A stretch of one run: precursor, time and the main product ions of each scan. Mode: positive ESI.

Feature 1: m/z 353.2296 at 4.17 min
[110.0677]=10,
[140.1180]=11,
[169.0895]=11,
[180.0685]=10,
[189.0882]=13,
[197.0768]=10,
[209.1459]=14,
[220.0975]=11,
[226.1180]=10,
[257.1576]=10,
[275.2036]=11,
[276.1658]=10,
[285.0929]=13,
[320.1869]=10,
[331.2202]=12,
[335.1813]=12,
[351.2140]=45,
[353.2295]=100

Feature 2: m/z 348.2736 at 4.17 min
[107.0858]=42,
[121.1037]=35,
[125.0583]=36,
[142.1407]=38,
[155.1070]=37,
[173.0983]=41,
[173.1216]=58,
[181.1256]=38,
[193.1186]=46,
[203.0680]=46,
[209.1116]=37,
[277.2247]=78,
[283.1728]=41,
[285.1626]=40,
[289.1456]=49,
[295.2309]=58,
[330.2206]=37,
[333.2093]=100

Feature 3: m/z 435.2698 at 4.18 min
[95.0663]=11,
[109.0692]=11,
[152.1180]=11,
[155.0334]=11,
[187.0863]=12,
[189.0554]=10,
[193.0577]=11,
[200.1077]=12,
[235.0938]=12,
[259.1542]=11,
[306.9703]=12,
[320.1727]=10,
[377.2339]=11,
[417.2334]=11,
[417.2620]=15,
[433.2203]=13,
[433.2600]=21,
[435.2686]=100

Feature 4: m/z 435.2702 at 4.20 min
[85.0684]=11,
[107.0858]=10,
[126.1050]=12,
[152.0566]=11,
[179.1103]=13,
[180.0737]=11,
[207.0604]=11,
[240.0781]=11,
[274.1836]=11,
[338.2081]=12,
[363.1683]=12,
[377.1526]=16,
[398.2225]=12,
[402.1309]=11,
[416.2581]=10,
[417.2563]=11,
[433.2564]=12,
[435.2719]=100

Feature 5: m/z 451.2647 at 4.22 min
[105.0697]=11,
[153.0947]=12,
[175.1086]=13,
[183.1036]=17,
[185.1167]=12,
[189.0910]=17,
[195.1330]=11,
[211.1295]=13,
[223.1095]=11,
[254.1391]=11,
[349.2139]=11,
[375.9780]=14,
[380.1211]=11,
[417.2097]=13,
[435.3221]=12,
[449.1978]=14,
[449.2545]=34,
[451.2658]=100

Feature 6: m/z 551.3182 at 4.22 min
[123.0833]=26,
[133.0663]=24,
[149.0958]=24,
[161.1040]=25,
[172.0859]=27,
[177.0561]=26,
[187.1040]=25,
[190.0891]=25,
[235.0959]=23,
[281.1223]=25,
[295.1158]=25,
[306.1405]=26,
[337.1982]=24,
[339.1440]=24,
[403.2181]=36,
[513.3218]=25,
[549.3024]=96,
[551.3221]=100

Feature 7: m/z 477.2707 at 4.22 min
[84.0539]=40,
[95.0527]=40,
[137.0948]=41,
[147.0207]=45,
[148.0681]=46,
[152.0739]=41,
[171.0920]=46,
[183.1279]=43,
[245.1395]=40,
[253.1496]=42,
[263.1287]=60,
[319.1082]=42,
[337.6591]=41,
[338.1350]=43,
[427.1486]=45,
[475.1912]=52,
[475.2306]=58,
[475.2740]=100

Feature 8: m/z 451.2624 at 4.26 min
[95.0411]=12,
[97.1023]=12,
[125.1019]=12,
[189.0692]=15,
[189.1151]=17,
[227.1282]=19,
[245.1403]=36,
[267.1172]=14,
[277.0901]=13,
[333.1631]=22,
[335.1819]=13,
[351.1669]=13,
[397.2292]=13,
[415.2359]=29,
[435.2514]=16,
[449.2488]=28,
[449.3131]=16,
[451.2660]=100

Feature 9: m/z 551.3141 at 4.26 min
[113.0652]=22,
[184.0748]=27,
[185.0789]=34,
[229.1189]=19,
[235.1045]=29,
[260.0561]=20,
[309.1551]=18,
[327.2276]=18,
[333.1607]=26,
[333.1974]=31,
[335.1851]=26,
[337.1131]=29,
[339.1356]=21,
[394.2235]=21,
[397.1748]=20,
[435.2357]=23,
[549.2986]=50,
[551.3149]=100

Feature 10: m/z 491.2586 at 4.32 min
[182.0514]=22,
[193.1185]=22,
[201.0863]=23,
[209.1173]=22,
[217.0912]=23,
[225.1546]=24,
[235.0932]=22,
[245.1353]=41,
[249.1508]=23,
[259.1317]=24,
[266.1512]=22,
[297.1444]=22,
[335.1861]=25,
[391.2277]=26,
[453.0987]=23,
[457.2818]=22,
[483.2621]=22,
[491.2580]=100

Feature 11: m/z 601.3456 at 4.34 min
[107.0519]=46,
[108.0731]=14,
[133.0652]=16,
[147.0810]=21,
[153.1002]=15,
[183.1089]=14,
[189.1256]=17,
[223.1376]=15,
[267.1723]=15,
[268.1138]=13,
[283.1682]=100,
[284.1714]=50,
[289.1455]=13,
[317.1473]=17,
[319.0190]=16,
[415.2024]=13,
[504.2673]=14,
[598.3745]=16

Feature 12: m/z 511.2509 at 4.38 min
[143.1040]=13,
[151.0736]=13,
[188.1229]=12,
[213.1367]=11,
[244.1812]=12,
[264.1202]=12,
[283.1545]=11,
[304.1994]=11,
[305.1483]=15,
[361.1562]=11,
[477.2595]=14,
[479.9673]=12,
[495.3373]=12,
[509.1744]=14,
[509.2742]=22,
[509.3063]=18,
[509.3190]=14,
[511.2516]=100

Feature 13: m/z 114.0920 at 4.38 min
[113.0588]=14,
[114.0094]=8,
[114.0917]=100,
[114.1158]=11,
[114.1370]=7

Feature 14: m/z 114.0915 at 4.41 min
[114.0914]=100

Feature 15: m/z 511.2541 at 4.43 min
[121.1059]=14,
[137.0609]=15,
[161.0838]=14,
[181.1274]=14,
[231.0952]=16,
[238.2274]=16,
[239.1319]=21,
[251.1731]=14,
[259.1383]=15,
[267.1106]=14,
[283.1830]=14,
[293.1790]=19,
[301.1450]=18,
[302.1604]=15,
[407.7174]=15,
[509.2742]=19,
[509.3159]=33,
[511.2507]=100

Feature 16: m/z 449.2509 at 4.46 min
[99.0437]=64,
[159.1105]=58,
[162.0656]=64,
[223.0972]=92,
[224.0947]=58,
[234.0954]=76,
[241.1559]=66,
[275.2494]=68,
[278.1479]=68,
[333.2160]=68,
[349.2033]=66,
[351.2100]=98,
[404.2296]=58,
[415.2476]=58,
[431.2280]=62,
[433.2612]=82,
[447.1937]=100,
[447.2316]=80

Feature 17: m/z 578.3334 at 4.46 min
[149.0557]=63,
[184.0665]=70,
[247.0957]=88,
[251.1663]=61,
[295.1471]=63,
[307.1937]=61,
[311.0515]=65,
[339.0798]=61,
[353.1934]=77,
[357.2151]=70,
[373.2237]=79,
[375.1825]=67,
[389.1830]=63,
[401.1605]=61,
[401.2458]=93,
[435.2424]=65,
[481.2672]=60,
[575.3251]=100

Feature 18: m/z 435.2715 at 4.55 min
[109.1087]=6,
[125.0984]=8,
[165.0926]=10,
[169.0920]=6,
[175.0953]=5,
[177.0534]=6,
[223.0945]=6,
[228.1287]=6,
[260.1534]=5,
[266.9705]=5,
[349.1545]=5,
[351.1777]=6,
[387.2359]=7,
[407.2107]=8,
[419.2417]=7,
[433.2148]=5,
[433.2657]=7,
[435.2708]=100

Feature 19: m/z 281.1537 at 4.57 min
[91.0437]=36,
[95.0467]=44,
[107.0403]=30,
[113.0628]=31,
[118.0721]=37,
[123.0408]=36,
[165.0736]=33,
[171.0786]=38,
[171.1188]=33,
[187.1082]=43,
[211.0729]=100,
[213.0897]=43,
[214.0909]=33,
[225.0855]=31,
[235.0623]=35,
[239.1046]=74,
[246.1294]=41,
[265.1479]=34

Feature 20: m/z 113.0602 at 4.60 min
[85.9558]=8,
[113.0600]=100

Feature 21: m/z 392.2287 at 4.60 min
[112.8488]=1,
[113.0600]=100,
[114.0635]=11,
[114.1020]=2,
[175.1001]=1,
[375.1966]=2,
[392.2257]=20

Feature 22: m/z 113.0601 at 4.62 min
[91.0514]=31,
[113.0597]=100

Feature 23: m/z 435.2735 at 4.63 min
[113.0598]=20,
[113.0969]=6,
[121.0994]=6,
[167.0679]=7,
[187.1108]=7,
[209.1180]=6,
[216.1446]=6,
[227.1314]=9,
[233.1188]=6,
[235.1269]=6,
[247.0399]=7,
[273.1329]=6,
[319.6634]=8,
[340.6775]=6,
[399.2354]=10,
[433.2203]=10,
[433.2600]=29,
[435.2717]=100

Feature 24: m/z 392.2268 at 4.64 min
[93.0733]=14,
[99.0805]=15,
[109.1170]=14,
[113.0603]=100,
[167.0937]=13,
[179.1397]=13,
[201.1966]=16,
[220.1330]=13,
[234.1599]=13,
[261.0331]=13,
[263.1222]=13,
[275.1282]=13,
[301.0363]=13,
[333.2094]=14,
[345.1359]=14,
[360.1576]=14,
[390.1533]=13,
[392.2300]=26

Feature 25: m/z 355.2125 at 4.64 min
[95.0876]=18,
[107.0849]=19,
[108.0851]=23,
[115.0964]=19,
[126.0983]=18,
[149.1001]=19,
[153.0356]=18,
[167.1064]=100,
[167.1387]=19,
[168.1127]=30,
[180.1086]=18,
[263.0867]=22,
[270.2279]=22,
[296.2630]=20,
[319.2038]=18,
[353.1554]=39,
[353.2269]=28,
[355.2086]=46

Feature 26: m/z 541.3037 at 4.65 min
[93.0807]=35,
[97.1003]=32,
[123.0466]=41,
[151.0799]=35,
[175.1102]=30,
[183.1036]=32,
[207.1407]=31,
[240.1955]=39,
[249.1478]=39,
[293.1724]=32,
[316.0383]=30,
[329.1648]=39,
[356.1626]=30,
[373.2297]=30,
[493.2468]=31,
[539.2574]=35,
[539.3366]=35,
[541.2962]=100

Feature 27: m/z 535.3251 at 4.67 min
[125.0930]=17,
[183.1033]=18,
[226.1805]=18,
[267.1296]=22,
[295.1529]=25,
[333.2064]=25,
[370.2572]=18,
[377.2042]=21,
[381.6906]=18,
[419.2389]=18,
[420.2241]=28,
[461.2534]=26,
[477.2777]=34,
[478.3359]=17,
[519.3256]=24,
[527.2055]=19,
[533.3091]=86,
[535.3220]=100

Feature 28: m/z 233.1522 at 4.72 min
[99.0785]=20,
[141.1310]=26,
[143.1063]=25,
[150.1155]=25,
[151.1787]=4,
[163.0867]=17,
[169.0869]=23,
[173.0721]=15,
[173.1402]=21,
[189.0909]=15,
[199.1678]=17,
[203.1049]=17,
[206.1502]=17,
[213.1133]=20,
[216.1299]=12,
[217.1001]=18,
[221.0972]=14,
[233.1525]=100

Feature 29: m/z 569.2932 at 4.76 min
[99.0460]=7,
[195.1127]=10,
[207.0951]=9,
[209.1176]=7,
[213.1165]=8,
[225.1537]=9,
[227.1283]=10,
[236.2002]=7,
[301.1127]=7,
[323.1840]=9,
[337.1583]=7,
[378.2484]=7,
[381.1678]=10,
[395.2030]=15,
[553.3452]=7,
[567.3184]=17,
[567.3751]=15,
[569.2941]=100

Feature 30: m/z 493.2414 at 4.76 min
[83.0818]=26,
[99.0430]=25,
[110.0762]=31,
[121.0644]=23,
[127.1090]=23,
[153.1195]=31,
[171.1130]=26,
[209.1205]=33,
[209.1493]=25,
[226.0883]=39,
[297.1723]=24,
[459.2668]=24,
[475.1457]=24,
[475.3193]=43,
[491.2289]=29,
[491.2934]=51,
[491.3038]=66,
[493.2393]=100

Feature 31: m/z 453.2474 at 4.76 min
[91.0534]=35,
[139.0406]=28,
[142.0531]=20,
[167.1042]=21,
[175.1008]=28,
[218.1168]=26,
[263.1645]=24,
[264.1558]=21,
[267.1564]=33,
[281.1560]=25,
[289.2171]=21,
[293.1011]=25,
[375.2103]=22,
[377.1918]=21,
[435.2085]=23,
[436.3392]=26,
[451.2676]=100,
[453.2495]=49

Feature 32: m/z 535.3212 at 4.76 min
[85.0685]=21,
[104.1039]=22,
[127.1113]=19,
[170.0752]=20,
[184.0733]=50,
[185.1358]=18,
[217.1532]=20,
[221.1390]=18,
[227.1623]=17,
[251.1670]=28,
[293.2013]=22,
[335.1776]=26,
[349.2217]=17,
[518.3292]=33,
[519.3304]=18,
[532.3021]=17,
[533.3031]=41,
[535.3239]=100

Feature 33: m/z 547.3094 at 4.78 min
[125.1010]=37,
[171.1012]=45,
[195.1390]=33,
[199.1027]=37,
[227.1267]=79,
[245.1371]=72,
[341.1965]=39,
[359.2088]=78,
[369.2249]=34,
[373.2101]=41,
[387.2006]=55,
[387.2335]=37,
[388.2017]=40,
[415.2326]=44,
[511.2901]=60,
[529.3043]=69,
[530.3087]=34,
[547.3090]=100

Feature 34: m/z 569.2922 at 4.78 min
[109.1090]=15,
[211.0931]=19,
[217.1271]=15,
[227.1337]=20,
[231.2047]=14,
[233.1067]=15,
[270.0944]=17,
[289.1802]=16,
[294.1696]=15,
[299.1122]=14,
[382.1943]=17,
[387.2161]=16,
[415.2399]=19,
[549.3173]=17,
[566.3177]=27,
[566.3299]=15,
[567.3122]=17,
[569.2966]=100

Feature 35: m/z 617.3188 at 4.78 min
[129.0520]=29,
[167.0735]=29,
[227.0999]=39,
[227.1308]=94,
[305.0655]=33,
[319.1516]=34,
[324.1590]=29,
[377.2233]=29,
[397.2180]=63,
[411.2010]=99,
[412.1978]=43,
[415.2318]=100,
[429.2127]=63,
[563.3400]=36,
[581.2928]=93,
[585.3197]=45,
[599.2983]=40,
[615.3091]=36

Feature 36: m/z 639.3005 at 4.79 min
[177.1255]=14,
[178.1261]=14,
[183.1054]=13,
[189.1134]=15,
[199.0981]=12,
[203.1055]=19,
[207.1012]=12,
[231.0685]=12,
[244.1412]=14,
[288.2057]=12,
[289.1768]=12,
[315.0698]=16,
[349.0585]=13,
[369.2096]=12,
[423.1870]=12,
[451.1991]=13,
[637.3844]=17,
[639.3028]=100

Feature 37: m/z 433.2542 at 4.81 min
[99.0429]=37,
[182.0515]=30,
[183.1090]=37,
[201.1430]=27,
[205.0709]=26,
[226.1211]=24,
[227.1374]=24,
[298.1548]=25,
[303.1825]=31,
[316.1942]=25,
[351.1668]=55,
[355.0699]=27,
[379.1434]=37,
[385.6781]=30,
[399.7069]=25,
[415.2328]=39,
[431.2450]=27,
[433.2554]=100

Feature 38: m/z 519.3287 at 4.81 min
[123.0820]=30,
[155.1245]=17,
[161.0914]=28,
[203.1760]=17,
[213.0495]=24,
[213.0872]=19,
[227.1295]=18,
[246.0487]=18,
[268.1662]=17,
[291.1947]=21,
[293.1316]=27,
[295.1786]=18,
[413.2127]=22,
[419.3195]=18,
[499.2938]=18,
[517.2971]=19,
[517.3068]=30,
[519.3243]=100

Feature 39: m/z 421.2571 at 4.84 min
[125.0605]=12,
[127.0819]=14,
[155.1032]=24,
[184.1316]=13,
[189.0854]=14,
[209.1316]=15,
[234.0256]=13,
[259.0771]=16,
[277.1428]=13,
[293.1210]=15,
[319.1790]=15,
[355.2685]=14,
[372.6910]=15,
[387.2162]=13,
[403.2498]=21,
[418.7483]=13,
[419.2881]=13,
[421.2524]=100

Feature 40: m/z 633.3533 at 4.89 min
[125.0831]=46,
[175.0746]=53,
[189.1133]=45,
[213.1153]=74,
[321.2111]=51,
[375.2183]=54,
[391.2061]=46,
[415.2354]=61,
[419.2470]=61,
[427.2291]=57,
[445.2443]=100,
[473.2812]=46,
[561.1940]=46,
[597.3268]=57,
[597.3595]=54,
[615.3380]=64,
[616.3399]=74,
[631.2991]=54

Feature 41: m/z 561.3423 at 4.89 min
[83.0873]=49,
[111.0815]=50,
[119.0918]=47,
[140.0758]=59,
[163.0743]=50,
[201.1150]=46,
[227.1178]=57,
[235.1256]=45,
[239.1732]=45,
[277.1667]=46,
[307.1489]=51,
[335.1941]=49,
[397.2229]=45,
[463.2662]=70,
[527.3458]=49,
[559.2502]=46,
[559.3245]=84,
[561.3352]=100

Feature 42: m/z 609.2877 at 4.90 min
[207.0925]=5,
[209.0828]=8,
[227.1314]=13,
[251.1831]=5,
[320.1841]=5,
[327.1886]=6,
[329.1728]=5,
[333.2195]=6,
[423.2032]=9,
[435.1967]=16,
[466.8955]=6,
[495.2712]=6,
[536.2938]=5,
[588.3571]=10,
[589.3334]=8,
[606.3595]=6,
[607.3137]=15,
[609.2911]=100

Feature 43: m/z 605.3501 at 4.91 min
[97.1005]=46,
[125.0980]=40,
[170.1183]=39,
[227.1297]=50,
[267.1665]=38,
[353.1942]=41,
[383.2134]=52,
[417.2065]=37,
[417.2499]=93,
[496.2245]=40,
[551.2887]=36,
[567.3082]=50,
[569.2985]=56,
[585.3337]=36,
[587.3423]=100,
[602.3500]=38,
[603.3690]=51,
[605.3459]=50

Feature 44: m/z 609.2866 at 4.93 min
[95.0509]=23,
[99.0411]=17,
[109.1027]=17,
[128.1170]=18,
[153.0925]=26,
[173.1327]=16,
[223.0946]=20,
[245.1547]=22,
[277.1734]=19,
[280.1987]=17,
[326.1482]=17,
[331.6632]=21,
[335.2115]=17,
[349.1972]=18,
[423.1990]=21,
[544.7571]=21,
[607.2985]=32,
[609.2864]=100

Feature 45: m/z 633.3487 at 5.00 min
[171.1010]=52,
[173.1193]=27,
[189.1122]=34,
[227.1266]=100,
[228.1304]=20,
[245.1363]=34,
[397.1741]=20,
[415.2292]=43,
[416.2362]=26,
[419.2169]=21,
[427.2324]=28,
[445.2428]=74,
[569.3220]=23,
[570.3389]=21,
[595.3512]=24,
[615.3275]=33,
[616.3344]=25,
[631.3394]=20

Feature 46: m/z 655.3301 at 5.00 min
[169.1048]=14,
[179.1475]=14,
[189.1127]=15,
[195.1039]=15,
[225.1294]=17,
[234.1078]=13,
[267.1248]=13,
[285.1834]=14,
[324.2008]=15,
[335.1805]=15,
[353.2105]=13,
[377.6939]=13,
[383.1722]=13,
[437.2167]=13,
[451.2228]=13,
[637.3239]=13,
[653.3615]=20,
[655.3302]=100

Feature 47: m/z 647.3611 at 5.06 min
[111.0420]=52,
[171.1042]=51,
[193.1186]=56,
[245.1417]=100,
[279.0526]=55,
[303.1532]=58,
[318.1342]=52,
[348.2507]=54,
[415.2244]=62,
[423.2360]=89,
[442.2551]=75,
[459.2555]=83,
[460.2682]=54,
[593.3387]=72,
[612.3608]=51,
[627.4133]=62,
[645.3555]=59,
[647.3660]=69

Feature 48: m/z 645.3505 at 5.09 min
[95.0426]=27,
[189.1104]=38,
[191.1167]=27,
[209.1166]=66,
[213.1094]=32,
[214.1167]=42,
[227.1264]=100,
[240.1391]=30,
[249.1940]=28,
[283.1525]=30,
[313.1937]=29,
[348.2048]=29,
[370.2259]=37,
[401.2133]=56,
[439.2306]=48,
[454.2491]=35,
[609.3257]=32,
[628.3439]=31

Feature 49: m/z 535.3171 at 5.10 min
[97.0627]=30,
[119.0868]=46,
[141.0951]=27,
[153.0892]=41,
[161.1363]=26,
[205.1300]=26,
[218.0276]=30,
[221.1083]=29,
[225.1360]=30,
[261.1834]=26,
[263.1084]=31,
[332.1838]=30,
[347.1800]=27,
[387.2974]=27,
[479.3392]=30,
[514.3463]=26,
[533.3087]=100,
[535.3215]=76

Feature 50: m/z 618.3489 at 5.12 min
[94.0669]=53,
[107.0834]=56,
[111.0790]=61,
[151.1443]=53,
[167.0754]=56,
[171.1048]=58,
[182.0915]=65,
[229.1222]=54,
[233.1185]=53,
[285.0690]=53,
[305.1532]=63,
[309.1160]=53,
[333.2052]=100,
[559.3255]=60,
[615.3922]=86,
[615.4429]=91,
[618.3400]=81,
[618.3563]=60

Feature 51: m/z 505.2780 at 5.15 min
[81.0648]=18,
[95.0508]=17,
[131.0730]=18,
[211.0948]=23,
[214.0943]=19,
[236.0960]=18,
[253.1512]=20,
[265.1375]=19,
[267.1595]=19,
[285.2309]=19,
[317.1747]=100,
[318.1706]=18,
[319.1142]=20,
[319.1900]=24,
[352.2311]=22,
[444.2739]=17,
[503.3006]=34,
[505.2752]=56

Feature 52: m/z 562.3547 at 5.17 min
[171.1078]=92,
[205.1253]=77,
[215.1652]=77,
[217.1503]=71,
[288.1209]=79,
[294.1898]=73,
[304.1163]=71,
[312.2092]=71,
[353.1972]=100,
[370.1626]=83,
[413.2576]=83,
[420.7116]=92,
[449.2375]=77,
[523.2802]=71,
[543.3142]=73,
[546.3260]=73,
[559.3208]=100,
[559.3617]=100

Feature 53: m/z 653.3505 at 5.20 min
[147.1174]=19,
[175.1508]=21,
[177.1543]=18,
[227.1253]=24,
[228.1260]=23,
[267.0880]=20,
[281.0992]=19,
[301.6692]=21,
[321.1429]=19,
[337.2361]=26,
[367.2790]=19,
[379.2190]=24,
[408.1319]=18,
[425.2248]=19,
[437.1943]=25,
[641.3156]=34,
[651.3635]=73,
[653.3510]=100

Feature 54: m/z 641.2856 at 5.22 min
[191.1284]=12,
[227.0578]=33,
[227.1277]=37,
[255.1751]=11,
[263.0813]=20,
[271.1223]=13,
[283.0800]=11,
[337.2311]=13,
[409.1823]=10,
[453.1800]=24,
[454.1866]=14,
[455.1741]=15,
[455.2076]=11,
[471.1878]=25,
[591.3513]=12,
[622.3617]=11,
[639.3290]=17,
[641.2848]=100

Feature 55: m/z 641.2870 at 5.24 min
[153.0504]=21,
[157.0851]=20,
[171.0868]=20,
[185.1086]=21,
[193.0522]=22,
[227.1269]=21,
[245.0726]=29,
[246.1299]=21,
[284.1377]=21,
[319.6527]=21,
[347.2063]=21,
[454.1806]=22,
[471.1917]=23,
[529.2766]=21,
[623.3654]=32,
[638.3377]=37,
[639.3853]=20,
[641.2841]=100

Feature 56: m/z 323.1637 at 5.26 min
[93.0728]=19,
[133.0647]=28,
[147.0808]=21,
[151.0743]=29,
[175.0730]=18,
[176.0815]=52,
[185.0784]=18,
[207.1404]=16,
[231.1386]=20,
[234.0722]=16,
[255.1030]=16,
[259.1698]=40,
[260.1454]=17,
[282.1244]=21,
[303.1680]=19,
[321.2003]=33,
[321.2491]=17,
[323.1665]=100

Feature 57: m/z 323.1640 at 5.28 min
[111.0831]=8,
[113.0606]=15,
[121.1013]=8,
[149.1335]=8,
[161.0590]=13,
[176.0839]=21,
[177.0878]=14,
[185.0961]=15,
[186.0984]=8,
[201.0888]=16,
[214.0937]=12,
[243.1077]=9,
[246.0824]=8,
[259.1718]=12,
[281.1717]=8,
[305.1463]=9,
[321.2004]=14,
[323.1639]=100

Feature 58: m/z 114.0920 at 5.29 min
[113.0733]=18,
[113.9602]=13,
[114.0921]=100

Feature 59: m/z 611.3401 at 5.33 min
[123.1151]=10,
[125.0918]=10,
[177.0906]=10,
[195.1386]=12,
[196.0884]=10,
[197.0488]=10,
[241.1224]=11,
[307.1414]=10,
[365.1942]=16,
[376.6502]=10,
[377.3114]=11,
[423.2351]=26,
[437.2087]=11,
[595.3292]=10,
[602.8894]=10,
[609.3235]=32,
[609.3585]=23,
[611.3413]=100

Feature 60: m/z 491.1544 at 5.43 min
[105.0332]=21,
[149.0590]=19,
[160.9865]=7,
[178.9995]=11,
[183.0979]=7,
[210.0598]=8,
[241.1188]=9,
[285.0623]=8,
[288.1640]=8,
[302.1425]=7,
[307.2001]=7,
[334.0969]=100,
[335.0914]=11,
[371.0768]=8,
[471.2888]=7,
[473.3229]=7,
[475.1046]=18,
[489.2767]=10

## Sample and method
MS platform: maXis
Study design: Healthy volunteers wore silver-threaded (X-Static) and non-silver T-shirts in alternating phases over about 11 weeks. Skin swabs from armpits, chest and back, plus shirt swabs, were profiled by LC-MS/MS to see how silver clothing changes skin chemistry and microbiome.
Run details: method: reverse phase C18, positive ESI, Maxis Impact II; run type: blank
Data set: Lululemon clothes study
